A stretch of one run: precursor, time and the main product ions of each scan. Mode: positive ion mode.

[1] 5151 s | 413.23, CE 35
{"MZ": [395.49, 293.43, 265.15, 297.28, 325.26, 385.26, 263.10, 339.27, 269.09, 195.00, 359.05, 267.84, 273.45, 382.24, 201.06, 311.62, 213.28, 242.86, 262.19, 170.04, 367.56, 319.18], "intensity": [100, 48, 36, 36, 34, 33, 32, 31, 27, 26, 21, 20, 19, 18, 15, 15, 15, 14, 13, 13, 11, 11]}

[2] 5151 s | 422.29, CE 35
{"MZ": [404.33, 372.91, 265.25, 336.34, 281.27, 356.92, 414.50, 387.02, 355.36, 261.21, 203.00, 243.10, 201.47, 132.98, 337.31, 390.94, 305.99, 364.56, 372.23, 376.97, 145.11, 160.98], "intensity": [100, 90, 61, 54, 50, 35, 32, 31, 24, 24, 21, 20, 17, 15, 14, 14, 11, 11, 11, 10, 10, 6]}

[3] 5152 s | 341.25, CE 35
{"MZ": [323.37, 247.31, 108.97, 159.16, 149.09, 134.74, 135.35, 341.17, 205.15, 157.11, 214.53, 165.13, 305.21, 271.14, 170.92, 143.04, 243.15, 241.41, 169.16, 145.19, 173.13, 257.30], "intensity": [100, 6, 4, 4, 4, 3, 3, 3, 2, 2, 2, 2, 2, 1, 1, 1, 1, 1, 1, 1, 1, 1]}

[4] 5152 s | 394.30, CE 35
{"MZ": [377.25, 341.21, 375.68, 238.08, 169.03, 376.32, 273.40, 338.59, 349.05, 198.13, 284.85, 199.25, 294.39], "intensity": [100, 82, 47, 27, 22, 22, 21, 16, 7, 7, 6, 6, 5]}

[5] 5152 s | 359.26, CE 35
{"MZ": [341.31, 251.37, 323.51, 283.78, 309.45, 135.18, 247.22, 187.18, 325.37, 315.49, 265.39, 195.00, 268.38, 245.22, 263.25, 192.96, 202.92, 350.44, 229.19, 150.76, 201.04], "intensity": [100, 30, 9, 7, 6, 5, 5, 4, 4, 4, 4, 4, 3, 3, 2, 2, 2, 2, 2, 1, 1]}

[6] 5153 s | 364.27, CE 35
{"MZ": [346.19, 313.21, 199.04, 265.22, 303.45, 304.34, 295.02, 346.87, 328.83, 236.36, 146.92, 128.92, 345.51, 280.27, 149.21, 167.31, 277.23, 141.34, 161.15, 252.94, 337.08, 297.33], "intensity": [100, 64, 59, 56, 53, 50, 46, 40, 39, 39, 37, 32, 31, 30, 29, 24, 17, 17, 15, 15, 14, 14]}

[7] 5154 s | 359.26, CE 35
{"MZ": [341.27, 251.31, 265.32, 323.15, 315.29, 327.92, 247.20, 313.27, 233.05, 295.39, 190.97, 317.80, 342.10, 205.16, 271.30, 309.12, 163.11, 156.72], "intensity": [100, 21, 8, 4, 4, 3, 3, 2, 2, 2, 1, 1, 1, 1, 1, 1, 1, 1]}

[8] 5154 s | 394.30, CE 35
{"MZ": [341.24, 337.93, 385.89, 285.29, 154.99, 299.37, 344.61, 358.22, 376.27, 320.26, 165.05, 310.91, 323.31, 301.31, 351.95, 306.48, 337.21, 332.64, 349.29, 345.34, 340.48, 377.54], "intensity": [100, 57, 35, 33, 30, 23, 20, 19, 19, 18, 17, 16, 16, 14, 12, 11, 11, 10, 10, 8, 8, 7]}

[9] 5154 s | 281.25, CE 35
{"MZ": [263.17, 245.34, 239.10, 175.16, 264.45, 183.20, 154.88, 149.18, 205.23, 120.97, 265.42, 185.14, 189.21, 137.18, 222.91, 112.86, 181.20, 119.02, 150.93, 153.11, 250.15, 260.74], "intensity": [100, 73, 28, 21, 15, 14, 14, 13, 12, 10, 9, 8, 8, 7, 7, 6, 6, 6, 5, 5, 4, 4]}

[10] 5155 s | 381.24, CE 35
{"MZ": [363.32, 319.08, 340.11, 249.31, 362.56, 372.42, 335.21, 343.45, 307.60, 301.42, 247.77, 325.27, 239.07, 345.81], "intensity": [100, 14, 14, 11, 7, 7, 6, 4, 3, 3, 2, 2, 2, 2]}

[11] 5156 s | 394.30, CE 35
{"MZ": [375.89, 377.02, 341.39, 243.04, 363.07, 241.29, 358.75, 307.33, 228.92, 236.85, 120.85, 283.39], "intensity": [100, 69, 67, 47, 17, 14, 12, 10, 8, 7, 6, 5]}

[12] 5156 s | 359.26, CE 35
{"MZ": [341.22, 251.26, 265.23, 342.24, 315.11, 323.07, 248.63, 328.11, 243.26, 255.25, 263.46, 246.96, 359.22, 281.24, 325.33, 114.88], "intensity": [100, 13, 10, 5, 4, 2, 2, 1, 1, 1, 1, 1, 1, 1, 1, 1]}

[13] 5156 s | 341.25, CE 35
{"MZ": [325.21, 307.43, 301.27, 249.36, 171.05, 292.72, 223.03, 122.94], "intensity": [100, 5, 3, 2, 2, 2, 1, 1]}

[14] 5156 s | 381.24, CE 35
{"MZ": [363.30, 372.37, 373.26, 263.99, 293.38, 307.33, 263.12, 311.28, 130.61, 264.80, 323.47, 344.55, 261.33, 289.22, 155.29, 232.84, 257.27, 121.10, 235.33], "intensity": [100, 9, 8, 7, 6, 4, 3, 2, 2, 2, 2, 2, 2, 2, 1, 1, 1, 1, 1]}

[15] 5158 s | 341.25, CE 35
{"MZ": [325.23, 307.31, 249.34, 198.76, 233.32, 247.74, 149.24, 136.20, 298.49, 297.36], "intensity": [100, 5, 2, 2, 2, 2, 1, 1, 1, 1]}

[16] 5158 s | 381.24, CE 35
{"MZ": [363.44, 319.36, 323.28, 362.64, 321.25, 297.15, 350.37, 293.29, 371.98, 282.79, 322.40, 311.61, 238.81, 281.34, 181.02, 307.40, 305.39], "intensity": [100, 7, 6, 6, 5, 5, 5, 4, 4, 4, 3, 3, 2, 2, 2, 2, 2]}

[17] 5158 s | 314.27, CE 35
{"MZ": [297.14, 283.26, 295.96, 279.35, 140.26, 272.85, 271.12, 169.92], "intensity": [100, 15, 13, 12, 5, 4, 3, 2]}

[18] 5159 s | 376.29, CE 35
{"MZ": [358.88, 341.20, 225.29, 322.26, 153.24, 323.18, 344.92, 330.12, 335.00, 243.45, 140.98, 353.96, 165.00, 189.25], "intensity": [100, 87, 23, 17, 16, 14, 11, 10, 10, 8, 6, 6, 6, 4]}

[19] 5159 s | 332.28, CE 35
{"MZ": [278.11, 314.99, 261.50, 296.02, 276.10, 239.27, 301.19, 181.31, 233.08, 271.03, 279.51, 226.03, 251.46, 310.87, 199.01, 98.84, 225.14, 167.33, 121.34, 209.18, 254.01], "intensity": [100, 60, 51, 48, 40, 32, 28, 23, 22, 17, 14, 13, 13, 13, 13, 11, 11, 10, 9, 8, 5]}

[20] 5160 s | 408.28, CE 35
{"MZ": [390.71, 323.41, 286.88, 341.48, 389.68, 359.36, 373.07, 337.03, 377.78, 214.91, 255.08, 348.66, 370.71, 156.96, 343.34, 393.18, 377.17, 226.76, 165.13, 202.80, 224.84, 162.98], "intensity": [100, 36, 36, 32, 32, 28, 27, 20, 18, 15, 15, 15, 14, 11, 10, 9, 8, 8, 8, 7, 7, 7]}

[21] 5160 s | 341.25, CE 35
{"MZ": [325.28, 307.26, 134.81, 247.31, 205.35, 326.31, 312.30, 273.21, 139.26, 199.09, 296.22, 293.32, 301.23, 294.16, 308.15, 144.02, 164.84, 159.20], "intensity": [100, 9, 3, 2, 2, 2, 2, 2, 2, 1, 1, 1, 1, 1, 1, 1, 1, 1]}

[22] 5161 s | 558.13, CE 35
{"MZ": [523.00, 336.39, 491.42, 470.43, 311.05, 357.33, 540.47, 515.45, 541.22, 496.09, 456.46, 472.23, 505.13, 542.20, 468.96, 370.90], "intensity": [100, 17, 12, 12, 12, 10, 9, 7, 7, 6, 5, 5, 5, 4, 3, 3]}

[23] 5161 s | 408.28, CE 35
{"MZ": [390.61, 265.31, 355.23, 280.24, 323.52, 207.45, 391.30, 264.06, 196.92, 209.18, 284.78, 314.34, 158.81, 251.26, 341.39, 359.35, 364.07, 279.10, 257.18, 168.87, 297.51, 225.00], "intensity": [100, 64, 38, 34, 25, 24, 24, 24, 20, 16, 15, 14, 13, 13, 12, 10, 9, 9, 8, 7, 7, 7]}

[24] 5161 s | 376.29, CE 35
{"MZ": [341.27, 358.48, 359.26, 218.95, 181.24, 313.34, 357.62, 344.88, 231.07, 209.15, 334.75, 322.83, 327.08, 112.82, 227.20, 151.04, 168.91, 274.27, 211.25, 253.20], "intensity": [100, 76, 22, 10, 9, 8, 8, 7, 7, 6, 5, 5, 3, 3, 2, 2, 2, 2, 2, 1]}

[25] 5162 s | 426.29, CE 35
{"MZ": [408.33, 409.64, 281.40, 263.31, 359.01, 350.02, 245.22, 390.02, 186.89, 382.04, 418.85], "intensity": [100, 16, 15, 13, 11, 10, 7, 6, 6, 6, 5]}

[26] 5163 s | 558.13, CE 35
{"MZ": [523.06, 505.00, 508.55, 497.25, 309.32], "intensity": [100, 92, 22, 16, 15]}

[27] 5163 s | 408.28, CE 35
{"MZ": [390.48, 341.16, 359.23, 323.40, 355.37, 213.33, 227.33, 232.04, 281.32, 197.11, 187.18, 169.02, 262.54, 287.28, 350.46, 271.20, 373.28, 229.28, 257.30, 364.13, 236.40, 377.29], "intensity": [100, 84, 29, 24, 23, 17, 17, 14, 14, 12, 12, 11, 11, 10, 9, 9, 8, 6, 6, 5, 5, 4]}

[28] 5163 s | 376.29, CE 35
{"MZ": [341.16, 358.83, 358.17, 254.87, 325.38, 138.99, 326.69, 273.09, 354.01, 313.32, 225.10, 271.41, 154.79, 298.90, 156.02, 309.68, 329.99, 247.26, 189.00, 135.01, 167.18, 178.97], "intensity": [100, 91, 32, 19, 14, 14, 13, 12, 12, 11, 11, 10, 9, 9, 9, 9, 8, 8, 8, 8, 7, 6]}

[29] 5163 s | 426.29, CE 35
{"MZ": [408.29, 390.68, 409.15, 366.61, 265.38, 254.03, 227.98, 377.25], "intensity": [100, 46, 41, 20, 15, 9, 9, 6]}

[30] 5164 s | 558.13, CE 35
{"MZ": [523.23, 522.62, 504.85, 374.98, 514.17, 343.39, 165.19, 499.82, 435.06, 485.41], "intensity": [100, 77, 68, 34, 24, 23, 23, 17, 14, 6]}

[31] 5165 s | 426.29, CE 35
{"MZ": [409.29, 411.56, 223.75, 408.11, 139.26, 380.62, 317.20, 390.39, 285.89], "intensity": [100, 56, 41, 34, 31, 30, 22, 20, 13]}

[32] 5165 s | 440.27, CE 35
{"MZ": [422.13, 282.47, 280.94, 181.05, 423.32, 189.03, 404.95, 372.01, 217.03, 168.94, 266.19, 310.07, 383.81, 261.13, 353.40, 387.15, 251.10], "intensity": [100, 65, 25, 24, 22, 22, 21, 19, 19, 17, 16, 12, 12, 10, 9, 9, 5]}

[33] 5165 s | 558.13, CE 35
{"MZ": [523.67, 239.12, 512.97, 401.19, 490.04, 486.37, 446.16, 541.21, 237.11, 383.23, 499.34, 324.85, 540.45, 518.20, 491.38, 502.11, 277.10, 403.33, 530.91, 283.32, 428.87, 250.64], "intensity": [100, 30, 24, 24, 21, 19, 18, 17, 16, 15, 15, 14, 12, 12, 11, 11, 11, 11, 10, 9, 8, 6]}

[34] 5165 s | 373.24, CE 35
{"MZ": [355.29, 281.15, 279.32, 327.18, 259.41, 191.11, 197.07, 309.42, 265.49, 289.40, 214.03, 301.46, 220.78, 311.68, 324.50, 357.04, 360.76, 342.14, 175.17, 144.98, 226.86, 339.35], "intensity": [100, 17, 16, 9, 6, 6, 6, 6, 6, 5, 5, 5, 4, 4, 4, 3, 3, 3, 3, 2, 2, 2]}

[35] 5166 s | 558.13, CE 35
{"MZ": [523.83, 541.19, 491.49, 506.01, 341.21, 375.10, 497.13, 253.12, 193.16, 483.84, 358.03, 471.11, 311.20, 300.42, 295.79, 420.59, 522.71, 194.94, 313.02, 305.09, 371.36, 467.21], "intensity": [100, 18, 11, 10, 9, 8, 7, 7, 6, 5, 5, 5, 4, 4, 4, 4, 4, 3, 3, 3, 2, 2]}

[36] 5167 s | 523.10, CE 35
{"MZ": [504.92, 488.88, 357.29, 295.36, 322.92, 433.33], "intensity": [100, 17, 10, 8, 4, 2]}

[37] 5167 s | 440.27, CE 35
{"MZ": [422.07, 257.09, 352.07, 132.88, 384.52, 303.21, 311.96, 424.08, 366.85, 280.43, 267.35, 281.25, 390.36, 287.98, 264.84, 425.19, 391.29], "intensity": [100, 60, 57, 50, 39, 29, 26, 26, 24, 21, 19, 17, 14, 13, 12, 11, 10]}

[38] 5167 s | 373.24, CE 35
{"MZ": [355.31, 172.97, 265.52, 261.26, 299.21, 279.25, 183.03, 237.19, 151.80, 152.85, 281.14, 312.68, 118.84, 169.02, 161.14], "intensity": [100, 33, 14, 10, 9, 8, 8, 6, 6, 5, 5, 5, 4, 2, 2]}

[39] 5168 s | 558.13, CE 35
{"MZ": [523.78, 541.42, 505.88, 431.95, 540.45, 546.37, 184.18, 355.21, 372.35, 474.51, 527.07, 358.07, 375.71, 437.35, 342.12, 511.24, 261.58, 543.05, 281.47, 381.19, 529.42, 326.27], "intensity": [100, 32, 24, 17, 12, 12, 9, 8, 8, 6, 6, 6, 5, 3, 3, 3, 3, 3, 2, 2, 2, 2]}

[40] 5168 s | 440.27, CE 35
{"MZ": [422.08, 346.43, 404.36, 261.06, 185.31, 225.11, 259.18, 423.31, 425.18, 195.01, 292.25, 366.20, 175.24, 431.20, 201.14, 257.12], "intensity": [100, 57, 44, 40, 28, 27, 24, 23, 21, 19, 17, 14, 8, 8, 8, 7]}

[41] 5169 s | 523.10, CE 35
{"MZ": [504.91, 489.05, 473.15, 357.07, 415.10, 405.44, 430.99], "intensity": [100, 66, 11, 8, 7, 4, 3]}

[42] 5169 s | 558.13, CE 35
{"MZ": [524.81, 506.91, 529.05, 511.33, 343.98, 519.21, 541.37, 375.77, 536.21, 359.09, 501.11, 447.16, 320.65, 516.45, 522.55, 432.04, 402.30, 370.80, 412.14, 349.27, 547.07, 493.27], "intensity": [100, 34, 16, 16, 16, 13, 13, 12, 12, 11, 10, 9, 7, 6, 6, 4, 4, 4, 4, 3, 3, 3]}

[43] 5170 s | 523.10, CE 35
{"MZ": [505.01, 488.95, 430.95, 414.98, 291.29, 466.55, 282.66, 315.01, 267.05], "intensity": [100, 88, 55, 16, 11, 7, 6, 4, 4]}

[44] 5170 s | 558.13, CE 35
{"MZ": [524.89, 506.88, 524.12, 542.07, 470.37, 280.97, 542.74, 436.78, 373.20, 357.35, 468.26, 545.17, 343.36, 483.28], "intensity": [100, 35, 33, 32, 29, 27, 14, 13, 12, 11, 11, 11, 11, 11]}

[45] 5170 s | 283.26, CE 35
{"MZ": [265.23, 247.24, 224.95, 239.07, 94.93, 169.19, 124.77, 195.66, 199.13, 211.18, 120.93, 109.04, 165.24, 123.17, 163.19, 207.08, 219.29, 132.99, 203.19, 113.14, 248.20, 274.00], "intensity": [100, 37, 20, 15, 9, 8, 7, 6, 6, 5, 4, 4, 4, 4, 4, 3, 3, 3, 3, 3, 2, 2]}

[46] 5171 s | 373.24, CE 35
{"MZ": [355.12, 313.23, 337.45, 309.08, 265.40, 173.13, 356.12, 257.06, 285.22, 190.60, 159.00, 123.59, 242.96, 259.15, 301.48, 203.00, 131.09, 169.00], "intensity": [100, 41, 35, 29, 21, 20, 16, 12, 11, 9, 8, 8, 8, 8, 8, 7, 5, 4]}

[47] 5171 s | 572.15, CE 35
{"MZ": [504.94, 357.06, 522.82, 341.26, 530.20, 283.13, 371.03, 198.01, 321.95, 207.09, 512.46], "intensity": [100, 84, 78, 27, 17, 17, 16, 14, 14, 8, 4]}

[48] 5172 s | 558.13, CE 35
{"MZ": [542.14, 506.82, 524.82, 343.97, 373.12, 416.41, 359.15, 205.00, 458.28, 414.99, 543.32, 376.40, 471.08, 223.24, 336.11, 357.34, 193.10, 417.42, 515.50, 300.55, 343.23, 370.25], "intensity": [100, 48, 47, 36, 32, 26, 25, 20, 18, 18, 17, 12, 12, 10, 9, 9, 8, 8, 8, 8, 7, 7]}

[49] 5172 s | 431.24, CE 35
{"MZ": [343.38, 397.44, 394.05, 339.33, 322.60, 395.56, 275.40, 381.86, 283.49, 357.38, 255.21, 261.00, 287.62, 412.74, 413.69, 241.28, 396.20, 205.21, 311.57, 325.45, 239.08, 228.15], "intensity": [100, 92, 89, 66, 61, 54, 47, 45, 44, 44, 41, 40, 40, 39, 38, 36, 34, 32, 31, 29, 29, 26]}

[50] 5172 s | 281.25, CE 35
{"MZ": [265.19, 247.14, 224.92, 165.22, 169.14, 135.05, 211.02, 183.06, 236.92, 120.70, 207.32, 101.07, 239.27, 176.94, 137.58, 96.79, 178.96, 184.96, 245.59, 241.06, 218.89, 163.32], "intensity": [100, 22, 11, 8, 8, 7, 4, 4, 4, 3, 3, 3, 2, 2, 2, 2, 2, 2, 2, 2, 2, 1]}

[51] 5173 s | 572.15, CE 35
{"MZ": [357.02, 505.01, 522.60, 370.92, 330.38, 540.99, 509.02, 358.61, 341.24, 322.44, 554.26, 535.92, 315.35, 553.32, 164.93], "intensity": [100, 69, 43, 41, 15, 11, 11, 9, 9, 8, 8, 4, 4, 4, 3]}

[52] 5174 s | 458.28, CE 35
{"MZ": [441.29, 409.25, 369.50, 225.00, 412.02, 416.41, 404.60, 173.08, 395.52, 403.90, 306.13, 364.56, 386.39], "intensity": [100, 78, 52, 48, 37, 34, 31, 23, 21, 19, 19, 18, 12]}

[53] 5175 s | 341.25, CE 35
{"MZ": [323.37, 305.33, 245.19, 247.16, 121.06, 313.40, 211.02, 235.14, 233.16, 157.30, 140.84, 310.29, 146.96, 123.22, 169.34, 222.98, 171.25, 187.13, 326.20, 187.77, 239.40, 84.86], "intensity": [100, 8, 5, 5, 4, 4, 4, 2, 2, 2, 2, 2, 2, 2, 2, 2, 1, 1, 1, 1, 1, 1]}

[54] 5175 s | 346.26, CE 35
{"MZ": [328.40, 310.09, 279.36, 275.22, 293.21, 329.05, 296.80, 315.00, 311.12, 232.09, 257.21, 150.79, 203.06, 123.02, 194.94, 253.40, 250.56, 168.97, 264.97, 147.20, 241.38, 142.94], "intensity": [100, 85, 70, 55, 54, 53, 39, 36, 36, 30, 26, 26, 26, 26, 24, 22, 22, 19, 17, 17, 15, 15]}

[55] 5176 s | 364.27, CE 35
{"MZ": [328.36, 347.18, 346.48, 169.03, 345.87, 332.95, 232.96, 322.25, 197.13, 256.35, 277.07, 126.78, 343.17, 304.29, 321.07, 201.24, 181.26, 125.09, 320.25, 149.06, 135.83, 139.08], "intensity": [100, 74, 67, 45, 45, 38, 38, 33, 30, 29, 26, 24, 23, 22, 19, 17, 17, 16, 15, 15, 14, 13]}

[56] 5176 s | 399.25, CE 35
{"MZ": [381.27, 325.25, 257.32, 213.20, 241.10, 279.08, 269.19, 310.99, 285.37, 175.04, 353.28, 170.03, 324.25, 253.16, 336.37, 339.46, 226.12, 272.97, 327.95, 341.46, 382.01, 271.49], "intensity": [100, 31, 24, 20, 17, 16, 14, 14, 14, 13, 13, 13, 13, 9, 9, 9, 8, 7, 7, 7, 6, 6]}

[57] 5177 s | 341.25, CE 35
{"MZ": [323.33, 247.30, 187.29, 183.22, 135.10, 121.10, 245.42, 195.13, 165.19, 210.35, 225.19, 341.24, 177.40, 170.87, 196.77, 241.34, 257.13, 173.03, 271.00, 211.42, 240.73, 169.32], "intensity": [100, 10, 5, 5, 4, 4, 3, 3, 3, 3, 3, 2, 2, 2, 2, 2, 2, 2, 2, 1, 1, 1]}

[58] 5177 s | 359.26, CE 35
{"MZ": [341.17, 265.35, 251.26, 323.32, 338.63, 281.40, 135.79, 229.14, 350.21, 135.19, 118.98, 123.19, 315.11, 105.14, 343.28], "intensity": [100, 15, 8, 6, 4, 4, 3, 3, 3, 3, 2, 2, 1, 1, 1]}

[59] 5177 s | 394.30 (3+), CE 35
{"MZ": [297.11, 375.77, 352.07, 340.07, 196.64, 490.52, 250.99, 341.57, 285.17, 359.12, 212.76, 294.19], "intensity": [100, 97, 75, 64, 52, 47, 27, 27, 23, 21, 20, 18]}

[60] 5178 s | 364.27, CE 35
{"MZ": [346.21, 237.68, 107.08, 328.28, 279.03, 275.03, 168.82, 122.95, 175.40, 243.86, 290.97, 329.30, 198.92, 230.90, 179.08, 197.17, 135.74], "intensity": [100, 65, 56, 54, 34, 33, 27, 20, 19, 18, 16, 15, 14, 11, 7, 6, 6]}

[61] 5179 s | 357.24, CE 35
{"MZ": [341.36, 251.21, 265.39, 247.23, 187.04, 323.32, 274.85, 342.12, 271.06, 223.03, 201.39, 310.05, 151.01, 317.98, 287.38, 217.35, 262.97, 254.67, 233.21, 123.09, 229.36, 187.92], "intensity": [100, 15, 14, 10, 7, 5, 5, 3, 3, 3, 3, 3, 3, 2, 2, 2, 2, 2, 2, 2, 2, 1]}

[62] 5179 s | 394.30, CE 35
{"MZ": [195.27, 341.50, 376.27, 366.42, 281.96, 322.51, 348.13, 256.08, 245.23, 377.45, 253.87, 226.86, 312.24, 243.29, 345.30], "intensity": [100, 93, 84, 81, 54, 45, 43, 38, 26, 22, 21, 18, 18, 18, 15]}

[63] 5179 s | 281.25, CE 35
{"MZ": [263.15, 245.29, 264.26, 207.10, 239.24, 168.82, 199.16, 161.23, 174.96, 104.90, 249.98, 251.39, 237.32, 151.07, 147.02, 135.00, 223.29, 205.45, 177.10, 165.07, 265.09, 189.35], "intensity": [100, 52, 12, 9, 9, 8, 8, 7, 7, 7, 7, 7, 6, 6, 6, 6, 6, 6, 5, 5, 5, 5]}

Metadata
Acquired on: LTQ-FT (Thermo Fisher Scientific)
Run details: blank or medium control
Dataset: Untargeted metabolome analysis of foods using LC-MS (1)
